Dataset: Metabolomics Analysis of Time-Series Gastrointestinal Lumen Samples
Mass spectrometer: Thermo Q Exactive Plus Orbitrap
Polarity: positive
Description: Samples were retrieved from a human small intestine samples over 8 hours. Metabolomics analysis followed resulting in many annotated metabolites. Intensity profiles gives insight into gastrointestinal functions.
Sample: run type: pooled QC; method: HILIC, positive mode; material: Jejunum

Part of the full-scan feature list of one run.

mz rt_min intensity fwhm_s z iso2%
111.0920 8.76 3.0e6 3 - -
244.1300 8.79 1.6e7 3 1 1
106.0502 8.79 4.0e6 3 1 -
255.1459 8.79 1.2e7 4 1 1
109.0690 8.79 4.4e6 3 - -
367.1222 8.80 4.5e6 3 1 3
288.2039 8.83 3.0e6 4 1 -
74.0966 8.83 2.8e7 4 - -
111.0920 8.83 2.7e6 6 - -
133.0612 8.87 5.6e6 4 1 -
74.0966 8.88 2.7e7 4 - -
153.0923 8.88 7.2e6 3 1 1
260.1978 8.88 4.9e6 3 1 -
361.1994 8.88 3.0e6 3 1 -
151.0798 8.89 1.3e7 3 1 2
218.1142 8.89 1.3e7 3 1 1
148.0609 8.89 1.0e7 3 1 1
113.1076 8.94 3.7e6 6 1 -
74.0966 8.95 2.7e7 4 1 -
176.1035 8.95 3.3e6 3 1 -
288.2040 8.95 3.2e6 4 1 -
177.0875 8.95 2.9e6 3 1 -
111.0920 8.95 2.6e6 8 - -
366.1098 8.98 3.7e6 12 - -
229.1303 8.99 5.6e6 4 1 -
204.0985 8.99 3.0e6 3 1 -
85.0286 9.00 8.5e6 5 1 -
365.1064 9.02 2.7e7 12 - -
707.2235 9.02 8.9e6 11 1 9
113.1076 9.04 3.4e6 7 - -
127.0393 9.06 4.0e6 6 1 -
388.1824 9.07 3.3e7 8 1 3
360.1510 9.07 2.5e7 8 1 3
343.1245 9.07 2.0e7 8 1 3
325.1138 9.07 1.3e7 3 1 3
85.0286 9.07 1.2e7 2 1 -
97.0287 9.07 9.8e6 3 1 -
163.0605 9.07 8.3e6 4 1 -
145.0499 9.07 5.6e6 7 1 -
74.0966 9.08 2.2e7 3 - -
288.2038 9.08 4.9e6 3 1 -
203.1509 9.11 3.8e6 4 1 -
74.0966 9.12 2.4e7 4 - -
113.1076 9.12 3.4e6 4 - -
367.1221 9.17 3.1e6 5 1 3
141.0007 9.19 2.6e6 96 - -
74.0966 9.21 2.4e7 4 - -
113.1076 9.21 3.5e6 3 - -
118.0654 9.22 2.6e6 23 - -
204.0985 9.24 4.4e6 3 1 -
74.0966 9.25 2.3e7 6 - -
179.1289 9.27 4.6e6 4 2 -
357.2507 9.27 3.1e6 4 1 -
246.1820 9.31 3.7e6 3 1 -
527.1598 9.32 1.2e7 4 1 5
253.1303 9.35 5.2e6 7 1 -
189.1603 9.36 1.3e7 3 1 -
365.1064 9.37 3.5e6 3 1 4
74.0966 9.39 2.3e7 9 - -
225.1240 9.39 3.9e6 7 1 -
72.0810 9.40 5.6e6 2 1 -
89.1075 9.40 2.7e6 1 1 -
439.1434 9.40 1.0e7 3 1 4
89.1076 9.40 3.0e6 4 1 -
527.1596 9.44 8.1e6 3 1 5
72.0810 9.44 4.2e6 4 - -
522.2042 9.44 4.2e6 3 1 5
234.1092 9.44 3.4e6 5 1 -
275.1358 9.45 2.1e7 3 1 1
227.1145 9.47 6.5e6 4 1 -
118.0865 9.47 2.6e6 18 - -
276.1199 9.49 2.6e6 3 1 -
343.2098 9.54 2.6e6 4 1 -
156.0772 9.56 2.0e7 4 1 -
161.1086 9.56 1.3e7 4 1 -
527.1597 9.56 4.2e6 2 1 5
272.1725 9.57 4.3e6 7 1 -
522.2043 9.57 3.5e6 2 1 5
74.0966 9.58 2.3e7 9 - -
175.1195 9.60 1.5e8 6 1 7
182.1634 9.60 2.4e7 4 1 1
349.2317 9.60 5.1e6 2 1 15
181.1571 9.60 3.2e6 4 - -
272.1726 9.65 4.1e6 5 1 -
113.1076 9.66 3.1e6 14 - -
74.0966 9.67 2.3e7 7 - -
155.1634 9.67 1.9e7 3 1 -
84.0810 9.67 1.1e7 3 1 -
138.1369 9.67 4.4e6 3 1 -
88.0759 9.67 2.6e6 15 - -
147.1132 9.68 9.4e7 3 1 -
130.0866 9.68 2.9e7 3 1 -
148.1165 9.68 6.1e6 3 1 -
118.0865 9.68 2.7e6 12 - -
227.1145 9.70 3.4e6 4 1 -
135.1101 9.72 9.9e6 3 1 -
118.0835 9.72 6.8e6 3 1 -
246.1569 9.73 7.2e6 3 1 -
72.0810 9.73 2.6e6 4 - -
74.0967 9.75 2.1e7 3 - -
